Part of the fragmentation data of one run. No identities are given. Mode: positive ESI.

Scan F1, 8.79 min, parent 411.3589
411.3619:100%;111.0817:26%;215.1054:21%;135.1179:20%;257.1966:20%;163.0707:18%;409.2160:17%;409.1253:14%;391.3565:14%;147.1182:14%

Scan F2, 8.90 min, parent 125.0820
98.0550:100%

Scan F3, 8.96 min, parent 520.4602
520.4615:100%;111.1182:49%;211.2401:46%;327.3217:42%;101.0662:39%;115.0740:37%;167.0308:32%;504.4888:31%;341.1587:28%;330.8419:28%

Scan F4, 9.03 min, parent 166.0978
166.0956:100%;124.0850:10%;125.0689:7%;151.0056:2%

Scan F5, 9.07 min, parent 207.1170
165.1126:100%;166.0964:50%;148.0870:39%;166.1172:31%;190.0999:26%;80.9494:23%;82.0611:18%;150.0913:17%;146.0558:14%;124.0864:9%

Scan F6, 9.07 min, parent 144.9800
121.9634:100%;144.9810:52%;104.0460:35%;86.0456:11%

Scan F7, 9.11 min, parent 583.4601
583.4580:100%;523.4265:5%;301.1672:4%;310.2995:3%;413.3740:3%;580.4496:3%;235.0164:3%;105.0696:3%;249.2156:3%;313.1133:2%

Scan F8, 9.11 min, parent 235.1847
192.8985:100%;86.0944:95%;178.1038:89%

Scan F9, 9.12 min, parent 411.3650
411.3643:100%;409.2258:11%;262.1188:9%;368.0934:9%;277.2872:7%;287.2845:6%;271.1472:6%;267.0972:6%;245.1905:6%;409.3401:6%

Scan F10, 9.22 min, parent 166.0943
166.0973:100%;124.0856:28%;125.0918:9%;96.0811:3%;125.0759:3%;149.0726:3%;120.0799:2%;126.0857:2%

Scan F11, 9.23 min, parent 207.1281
165.1131:100%;124.0865:16%;148.0868:11%;166.1169:8%;150.0622:8%;165.0757:7%;166.0907:5%;190.0904:5%

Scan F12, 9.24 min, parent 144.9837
121.9643:100%;144.9808:98%;104.0443:20%;85.0368:10%

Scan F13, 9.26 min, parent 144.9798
144.9805:100%;121.9648:65%;85.0405:31%;131.9580:13%;104.0455:8%;130.0267:6%;103.9531:5%;129.0365:5%;135.9746:5%;103.0517:5%

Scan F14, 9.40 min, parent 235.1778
235.1780:100%;86.0980:16%;193.0963:14%;191.0242:11%;191.1143:9%;118.9684:7%

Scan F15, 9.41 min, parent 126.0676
126.0663:100%;125.0835:59%;126.0891:11%;126.0240:5%;125.0537:5%;125.0378:4%

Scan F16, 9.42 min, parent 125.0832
125.0856:100%;107.0585:3%;109.1402:2%

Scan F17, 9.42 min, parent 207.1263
207.1227:100%;165.1140:26%;166.0958:22%;150.0655:18%;147.0497:9%;180.1484:7%;119.0827:6%;124.0832:6%;126.0681:5%;148.0922:4%

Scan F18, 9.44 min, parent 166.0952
166.0974:100%;124.0862:20%;125.0878:7%;147.0993:2%;149.0672:2%;148.0867:2%;83.0579:1%

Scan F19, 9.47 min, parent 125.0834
124.0865:100%;125.0830:22%;125.1064:2%;124.0348:2%;124.9702:1%;125.0390:1%

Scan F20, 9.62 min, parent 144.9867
121.9661:100%;104.0447:26%;131.9679:13%;103.9560:13%;85.0415:6%;117.9759:6%

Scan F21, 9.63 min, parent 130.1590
130.1589:100%;85.0402:7%

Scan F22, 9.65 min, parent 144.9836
144.9798:100%;121.9664:83%;101.0722:13%;104.0439:13%;127.0750:12%;103.0500:10%;86.0410:10%;131.9666:10%;133.9723:10%;122.9651:9%

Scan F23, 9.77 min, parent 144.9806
121.9662:100%;144.9799:87%;104.0423:17%;131.9659:12%;117.9808:8%;103.0476:7%;119.9763:7%;103.9532:6%;123.9663:5%

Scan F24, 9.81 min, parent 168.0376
151.0072:100%;168.0365:27%;152.0044:25%;108.0618:19%;125.0881:19%;85.0369:14%;81.0427:14%

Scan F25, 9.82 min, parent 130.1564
85.0414:100%;126.0364:36%

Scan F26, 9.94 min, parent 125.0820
84.0544:100%

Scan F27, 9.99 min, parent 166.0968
166.0975:100%;124.0854:18%;110.0678:2%;125.0802:2%;148.0773:1%

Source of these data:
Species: Homo sapiens
Acquired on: maXis
Preparation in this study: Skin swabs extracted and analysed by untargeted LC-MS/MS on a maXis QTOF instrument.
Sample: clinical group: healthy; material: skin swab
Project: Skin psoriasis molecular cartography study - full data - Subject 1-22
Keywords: Skin, Psoriasis
